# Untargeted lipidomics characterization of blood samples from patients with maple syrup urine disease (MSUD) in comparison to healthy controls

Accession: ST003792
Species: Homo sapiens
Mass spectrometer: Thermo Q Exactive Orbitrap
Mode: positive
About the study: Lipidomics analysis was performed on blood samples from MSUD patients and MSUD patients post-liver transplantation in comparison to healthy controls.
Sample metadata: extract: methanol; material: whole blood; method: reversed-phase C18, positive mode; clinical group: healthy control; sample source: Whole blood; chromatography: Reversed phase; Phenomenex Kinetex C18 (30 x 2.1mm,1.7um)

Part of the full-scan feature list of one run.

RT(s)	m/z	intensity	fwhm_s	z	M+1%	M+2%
59	221.1539	1.6e4	16	-	-	-
59	282.2794	1.5e4	27	-	-	-
59	200.1647	1.4e4	22	-	-	-
59	337.1049	1.2e4	16	-	-	-
59	167.0342	1.2e4	16	-	-	-
59	272.1858	9.6e3	13	-	-	-
60	610.3718	1.2e5	5	-	-	-
60	299.2582	6.6e4	9	1	19	-
60	227.2232	5.9e4	69	-	-	-
60	341.3054	5.2e4	12	-	-	-
60	459.2510	3.4e4	5	-	-	-
60	724.4009	3.3e4	5	-	-	-
60	314.2691	3.3e4	8	-	-	-
60	202.1289	3.0e4	57	-	-	-
60	323.2582	2.8e4	9	-	-	-
60	331.0022	1.8e4	35	-	-	-
60	554.1763	1.6e4	35	-	-	-
60	265.2164	1.3e4	16	-	-	-
60	209.1538	1.3e4	29	-	-	-
60	153.1024	1.3e4	31	-	-	-
60	163.1119	1.1e4	8	-	-	-
60	324.2385	1.1e4	12	-	-	-
62	574.3525	2.8e5	7	1	31	-
62	518.3244	2.4e5	8	1	31	6
62	344.2798	2.1e5	7	1	24	-
62	309.2425	1.8e5	8	1	23	-
62	365.2092	9.2e4	10	1	23	-
62	277.2164	8.0e4	8	1	20	-
62	433.3317	4.5e4	7	-	-	-
62	387.1367	2.7e4	7	-	-	-
62	316.2849	2.3e4	9	-	-	-
62	710.3877	2.2e4	7	-	-	-
62	326.2689	1.7e4	5	-	-	-
62	369.3519	1.4e4	33	-	-	-
62	295.1523	1.1e4	13	-	-	-
63	426.2617	2.3e5	5	-	-	-
63	291.2320	4.0e4	13	-	-	-
63	214.2530	3.4e4	33	-	-	-
63	256.3000	3.0e4	7	-	-	-
63	385.3063	2.6e4	13	-	-	-
63	331.2633	2.4e4	9	-	-	-
63	288.1807	1.6e4	29	-	-	-
63	197.1651	1.5e4	26	-	-	-
64	573.3040	1.7e5	5	-	-	-
64	329.3164	1.6e5	5	-	-	-
64	476.2774	6.5e4	10	1	27	-
64	736.4043	4.4e4	5	-	-	-
64	333.3001	2.8e4	5	-	-	-
64	242.1239	1.7e4	35	-	-	-
64	311.2581	1.7e4	12	-	-	-
64	181.0147	1.4e4	22	-	-	-
64	222.0553	1.2e4	25	-	-	-
64	758.5697	1.1e4	20	-	-	-
64	350.2392	1.1e4	7	-	-	-
65	353.0789	1.4e4	12	-	-	-
65	832.2403	1.2e4	22	-	-	-
65	445.2336	1.1e4	10	-	-	-
67	386.3266	2.3e5	5	1	24	-
67	512.3351	2.2e5	7	-	-	-
67	344.3161	1.2e5	7	-	-	-
67	532.2805	8.5e4	7	-	-	-
67	404.2540	5.4e4	5	-	-	-
67	722.4601	5.2e4	7	1	47	-
67	516.3064	5.2e4	7	-	-	-
67	298.2742	3.9e4	8	-	-	-
67	280.2635	3.4e4	12	-	-	-
67	417.3364	2.3e4	21	-	-	-
67	227.1643	1.7e4	29	-	-	-
67	412.3059	1.4e4	5	-	-	-
68	846.5485	5.4e4	17	1	49	-
68	325.2372	5.1e4	8	-	-	-
68	1010.5382	5.0e4	7	1	50	-
68	574.3148	3.1e4	5	-	-	-
68	215.1644	1.3e4	13	-	-	-
68	244.1910	1.2e4	26	-	-	-
68	269.1749	1.2e4	12	-	-	-
68	271.1531	1.1e4	27	-	-	-
69	452.2772	2.8e5	7	1	22	-
69	298.3469	1.1e5	7	-	-	-
69	594.3405	6.0e4	5	-	-	-
69	394.2715	5.8e4	7	-	-	-
69	470.2882	4.6e4	7	-	-	-
69	293.2111	4.2e4	7	-	-	-
69	209.2014	1.6e4	9	-	-	-
71	804.5016	3.6e4	25	-	-	-
71	139.0948	2.1e4	48	-	-	-
71	402.3223	1.3e4	13	-	-	-
72	428.2772	1.6e5	5	-	-	-
72	313.2736	1.3e5	7	-	-	-
72	520.2807	7.6e4	4	-	-	-
73	360.2566	3.3e5	8	1	23	-
73	582.2955	3.2e5	5	1	36	-
73	566.3218	2.3e5	5	-	-	-
73	462.2980	1.6e5	8	1	24	-
73	417.2781	1.5e5	8	1	27	-
73	412.3420	1.1e5	5	-	-	-
73	361.2736	7.5e4	7	-	-	-
73	339.2894	6.5e4	10	-	-	-
73	337.2736	5.5e4	16	-	-	-
73	410.2654	5.4e4	5	-	-	-
73	342.2461	4.7e4	8	-	-	-
73	176.1395	4.4e4	48	-	-	-
73	546.2803	4.3e4	7	-	-	-
73	154.0444	3.9e4	57	-	-	-
73	678.4776	2.9e4	5	-	-	-
73	263.1341	2.7e4	52	-	-	-
73	698.2550	2.4e4	48	-	-	-
73	547.3089	2.1e4	9	-	-	-
73	255.1592	2.0e4	49	-	-	-
75	152.0473	1.3e5	70	-	-	-
75	274.2740	9.1e4	29	-	-	-
75	622.3350	7.9e4	5	-	-	-
75	1181.5898	7.3e4	14	1	61	52
75	210.1004	5.0e4	65	-	-	-
75	590.4260	4.2e4	5	-	-	-
75	297.0824	3.7e4	8	-	-	-
75	399.2676	3.6e4	5	-	-	-
75	473.2649	3.6e4	23	-	-	-
75	358.2412	3.4e4	8	-	-	-
75	634.4525	3.3e4	7	-	-	-
75	146.0812	3.2e4	78	-	-	-
75	844.5330	3.1e4	12	-	-	-
75	458.4205	2.9e4	36	-	-	-
75	199.0013	2.8e4	52	-	-	-
75	428.3851	2.4e4	9	-	-	-
75	413.3049	2.2e4	12	-	-	-
75	416.3736	2.1e4	21	-	-	-
75	196.1333	2.1e4	30	-	-	-
75	186.1126	2.1e4	29	-	-	-
75	199.1330	2.0e4	51	-	-	-
75	170.1177	1.9e4	46	-	-	-
75	244.1540	1.8e4	46	-	-	-
76	440.2772	2.0e5	5	-	-	-
76	444.2986	1.3e5	5	-	-	-
76	512.2984	1.0e5	7	-	-	-
76	194.1176	8.7e4	92	-	-	-
76	540.2485	8.6e4	5	-	-	-
76	333.2424	7.7e4	5	-	-	-
76	546.3994	3.3e4	14	-	-	-
76	171.1020	3.1e4	57	-	-	-
76	1191.6115	3.0e4	10	-	-	-
76	508.3033	2.8e4	8	-	-	-
76	315.2320	2.8e4	16	-	-	-
76	290.2690	2.7e4	31	-	-	-
76	373.2345	2.7e4	14	-	-	-
76	433.3315	2.2e4	12	-	-	-
76	241.2163	2.1e4	52	-	-	-
76	365.1362	2.0e4	27	-	-	-
76	222.1140	1.9e4	46	-	-	-
76	371.1013	1.9e4	48	-	-	-
76	181.1700	1.9e4	39	-	-	-
76	286.2378	1.9e4	46	-	-	-
76	293.1960	1.7e4	40	-	-	-
76	246.2429	1.7e4	26	-	-	-
76	230.1392	1.6e4	35	-	-	-
77	1165.5957	3.1e5	6	1	64	35
77	524.2751	2.0e5	6	-	-	-
77	569.3223	1.2e5	6	2	54	-
77	313.1431	9.5e4	103	1	26	-
77	500.2750	8.4e4	5	-	-	-
77	1111.6245	5.7e4	10	1	64	40
77	419.2557	5.6e4	5	-	-	-
77	368.2798	4.0e4	17	-	-	-
77	437.2665	3.7e4	8	-	-	-
77	556.3150	3.6e4	8	-	-	-
77	445.2327	2.1e4	5	-	-	-
77	139.0755	1.9e4	51	-	-	-
77	335.1254	1.8e4	48	-	-	-
77	232.1545	1.6e4	40	-	-	-
77	360.1806	1.5e4	27	-	-	-
79	570.3553	2.3e5	5	1	35	-
79	508.3396	1.6e5	6	1	26	-
79	568.3144	1.3e5	5	-	-	-
79	1137.6402	1.0e5	6	1	61	-
79	1135.6251	9.8e4	5	-	-	-
79	443.2932	6.0e4	6	-	-	-
79	583.8034	4.9e4	6	-	-	-
79	358.3317	4.5e4	6	-	-	-
79	354.2763	3.5e4	16	-	-	-
79	255.2319	2.8e4	27	-	-	-
79	370.3315	2.5e4	8	-	-	-
79	213.1598	2.5e4	51	-	-	-
79	230.1753	2.4e4	55	-	-	-
79	218.1079	2.1e4	29	-	-	-
80	403.2322	1.5e5	5	-	-	-
80	267.1718	1.4e5	63	1	17	-
80	688.5197	1.1e5	5	-	-	-
80	386.2722	9.9e4	9	-	-	-
80	732.5460	7.2e4	5	-	-	-
80	227.1279	2.6e4	56	-	-	-
80	137.0962	2.3e4	52	-	-	-
80	1184.6056	2.1e4	8	-	-	-
80	205.1105	2.1e4	14	-	-	-
80	199.9992	1.9e4	39	-	-	-
80	243.1593	1.9e4	47	-	-	-
81	244.1394	3.3e5	137	-	-	-
81	644.4938	1.6e5	5	1	35	-
81	559.3084	6.4e4	5	-	-	-
81	184.1890	1.9e4	17	-	-	-
82	600.4678	2.3e5	5	1	42	-
82	399.3578	2.1e5	4	-	-	-
82	308.0908	1.5e5	8	-	-	-
82	584.3102	1.1e5	4	-	-	-
82	1193.6253	6.7e4	10	-	-	-
82	374.2721	6.7e4	5	-	-	-
82	399.2506	4.6e4	48	-	-	-
82	281.2473	3.7e4	28	-	-	-
82	241.0860	3.2e4	72	-	-	-
82	150.1279	2.7e4	59	-	-	-
82	167.1068	2.0e4	53	-	-	-
84	556.4408	2.8e5	5	-	-	-
84	650.4022	2.0e5	4	-	-	-
84	638.4016	2.0e5	4	-	-	-
84	1093.5732	1.4e5	5	1	46	-
84	561.3243	1.1e5	8	-	-	-
84	655.3617	5.1e4	9	-	-	-
84	178.1226	4.4e4	100	-	-	-
84	492.3640	3.8e4	14	-	-	-
84	331.2089	3.7e4	18	-	-	-
84	447.3468	3.2e4	32	-	-	-
84	752.3976	3.0e4	5	-	-	-
84	470.3498	2.8e4	17	-	-	-
85	512.4150	4.0e5	5	1	23	-
85	300.2893	3.6e5	6	1	23	-
85	282.2788	3.1e5	8	1	23	-
85	578.3285	2.8e5	4	-	-	-
85	478.3290	2.8e5	4	-	-	-
85	448.3386	1.9e5	5	-	-	-
85	184.0732	1.9e5	10	-	-	-
85	600.3257	1.7e5	4	-	-	-
85	616.2980	1.0e5	5	-	-	-
85	668.3750	8.9e4	6	-	-	-
85	610.1839	7.0e4	130	-	-	-
85	1121.6411	6.4e4	8	1	98	-
85	213.1484	4.1e4	43	-	-	-
85	934.5255	4.0e4	14	-	-	-
85	369.1243	3.7e4	23	-	-	-
85	260.1168	3.3e4	15	-	-	-
85	205.0860	2.8e4	42	-	-	-
85	239.1642	2.5e4	48	-	-	-
86	415.3203	3.4e5	5	1	28	-
86	564.2695	3.1e5	6	-	-	-
86	596.3550	2.3e5	4	-	-	-
86	648.3840	1.1e5	4	-	-	-
86	1119.5837	8.6e4	8	1	55	-
86	834.6131	7.2e4	10	1	61	-
86	932.5109	5.7e4	10	-	-	-
86	685.2032	4.0e4	81	-	-	-
86	678.3968	3.8e4	8	-	-	-
86	269.2109	3.8e4	45	-	-	-
86	202.1802	3.7e4	88	-	-	-
86	277.1282	2.7e4	36	-	-	-
87	436.2819	3.5e5	8	-	-	-
87	469.3891	3.1e5	5	-	-	-
87	492.2486	2.0e5	8	-	-	-
87	1053.5777	1.9e5	5	1	55	-
87	1079.5919	1.6e5	5	1	65	-
87	734.2501	1.5e5	17	1	47	-
87	674.2296	1.4e5	26	1	39	-
87	828.5367	1.3e5	10	-	-	-
87	790.5872	1.3e5	9	1	48	-
87	521.4196	1.2e5	9	1	50	-
87	682.3912	1.0e5	5	-	-	-
87	314.2767	9.1e4	6	-	-	-
87	722.4613	8.6e4	5	1	58	-
87	561.8267	5.3e4	10	-	-	-
87	540.3014	5.2e4	6	-	-	-
87	878.6400	4.9e4	15	-	-	-
87	342.3365	4.6e4	9	-	-	-
87	246.1700	3.3e4	62	-	-	-
87	193.1435	3.2e4	67	-	-	-
87	343.1540	2.7e4	36	-	-	-
87	181.1223	2.3e4	64	-	-	-
89	638.3656	3.8e5	6	1	35	-
89	339.2890	2.8e5	8	1	23	-
89	424.3627	2.4e5	6	-	-	-
89	702.5354	2.2e5	12	1	43	-
89	746.5613	1.7e5	10	1	46	-
89	1137.5218	1.6e5	5	1	76	-
89	283.2629	1.2e5	6	-	-	-
89	694.3915	8.3e4	5	-	-	-
89	293.2470	6.5e4	5	-	-	-
89	678.4335	4.9e4	9	-	-	-
89	261.1804	3.7e4	16	-	-	-
89	421.2245	3.7e4	14	-	-	-
89	239.1279	3.2e4	39	-	-	-
89	153.0911	2.7e4	65	-	-	-
89	787.4956	2.6e4	5	-	-	-
90	572.3705	3.3e5	5	1	32	-
90	658.5092	3.0e5	12	1	40	-
90	326.3778	2.3e5	5	-	-	-
90	302.3050	2.0e5	9	-	-	-
90	309.2420	1.3e5	6	-	-	-
90	708.4070	1.0e5	9	-	-	-
90	680.4489	1.0e5	8	-	-	-
90	636.3865	9.9e4	5	-	-	-
90	539.4300	8.1e4	5	-	-	-
90	1077.5794	7.2e4	9	-	-	-
90	380.3367	7.1e4	8	-	-	-
90	277.2159	4.5e4	5	-	-	-
90	621.3956	4.2e4	5	-	-	-
90	240.2321	3.0e4	13	-	-	-
90	363.1713	2.9e4	14	-	-	-
90	213.1596	2.2e4	5	-	-	-
91	574.8667	2.2e5	4	2	54	-
91	566.3448	1.1e5	5	-	-	-
91	518.2646	1.1e5	5	-	-	-
91	286.3102	9.4e4	5	-	-	-
91	917.5200	5.3e4	19	-	-	-
91	679.4378	4.4e4	21	-	-	-
93	614.4832	3.5e5	14	1	37	-
93	502.2902	3.0e5	7	-	-	-
93	445.3092	3.0e5	7	1	31	-
93	622.4075	2.8e5	8	1	38	-
93	666.3975	1.9e5	7	-	-	-
93	690.4316	1.3e5	5	-	-	-
93	650.3658	1.1e5	5	-	-	-
93	664.4179	7.2e4	8	-	-	-
94	578.3451	2.9e5	5	1	37	-
94	1165.5940	1.5e5	7	1	65	-
94	397.3100	1.4e5	7	-	-	-
94	1163.6558	8.6e4	8	-	-	-
94	370.2774	8.3e4	8	-	-	-
94	591.3863	5.4e4	17	-	-	-
94	475.3904	5.1e4	9	-	-	-
94	681.4526	5.1e4	7	-	-	-
94	1165.6640	5.0e4	7	-	-	-
95	412.3896	3.3e5	5	-	-	-
95	303.2317	1.6e5	4	-	-	-
95	548.3120	1.3e5	5	-	-	-
95	706.4643	1.2e5	5	-	-	-
95	692.4488	1.2e5	9	1	48	-
95	376.3186	1.1e5	5	-	-	-
95	833.5715	9.6e4	14	1	30	-
95	427.2986	7.6e4	5	-	-	-
95	473.2645	5.2e4	48	-	-	-
95	402.3214	5.0e4	31	-	-	-
95	582.3769	4.8e4	10	-	-	-
95	592.3608	4.7e4	8	-	-	-
95	306.3000	4.6e4	18	-	-	-
95	646.4078	3.9e4	5	-	-	-
95	670.3799	3.4e4	5	-	-	-
95	242.2840	2.9e4	18	-	-	-
95	156.1495	2.9e4	13	-	-	-
97	1123.6600	3.7e5	5	1	66	-
97	536.3346	2.9e5	5	-	-	-
97	704.4475	2.7e5	5	-	-	-
97	562.8343	2.0e5	7	-	-	-
97	506.3605	1.9e5	4	-	-	-
97	678.3973	1.2e5	7	-	-	-
97	317.2473	1.0e5	5	-	-	-
97	916.5167	1.0e5	21	-	-	-
97	463.1303	7.3e4	8	-	-	-
97	503.3335	6.1e4	18	-	-	-
97	371.2555	4.7e4	27	-	-	-
97	297.0823	3.5e4	8	-	-	-
97	662.4013	3.3e4	16	-	-	-
97	371.1011	3.3e4	16	-	-	-
98	694.4644	3.9e5	7	-	-	-
98	352.3206	3.4e5	7	-	-	-
98	410.3740	3.4e5	4	-	-	-
98	360.3622	2.2e5	7	-	-	-
98	398.3627	2.0e5	8	1	22	-
98	506.3243	1.5e5	5	-	-	-
98	791.5256	1.1e5	10	-	-	-
98	690.3969	8.4e4	5	-	-	-
98	355.2820	7.6e4	40	-	-	-
98	311.1039	5.1e4	32	-	-	-
98	415.2819	5.0e4	28	-	-	-
98	550.3504	4.9e4	7	-	-	-
98	563.4279	4.9e4	5	-	-	-
98	381.3148	4.0e4	7	-	-	-
98	495.4041	3.3e4	5	-	-	-
98	541.3283	3.2e4	8	-	-	-
98	862.5051	3.2e4	14	-	-	-
99	394.3526	2.5e5	31	1	27	-
99	1121.6046	1.9e5	7	1	49	-
99	716.5518	1.6e5	5	-	-	-
99	377.3259	1.1e5	26	-	-	-
99	760.5776	1.0e5	5	-	-	-
99	459.3078	6.1e4	25	-	-	-
99	443.3340	4.6e4	27	-	-	-
99	450.2769	4.5e4	22	-	-	-
99	778.4844	4.2e4	5	-	-	-
100	417.3362	2.9e5	5	-	-	-
100	692.4129	2.6e5	5	-	-	-
100	672.5250	2.4e5	5	-	-	-
100	311.2576	2.2e5	5	-	-	-
100	606.3768	2.1e5	8	1	34	-
100	217.1046	2.0e5	72	-	-	-
100	531.2738	1.6e5	5	-	-	-
100	662.4383	1.5e5	6	-	-	-
100	386.3626	1.4e5	7	-	-	-
100	562.3504	1.3e5	8	-	-	-
100	273.1670	1.2e5	117	-	-	-
100	251.0466	1.0e5	35	-	-	-
100	684.3959	9.5e4	9	-	-	-
100	604.3612	6.8e4	7	-	-	-
100	399.3081	4.9e4	26	-	-	-
100	369.2994	4.1e4	17	-	-	-
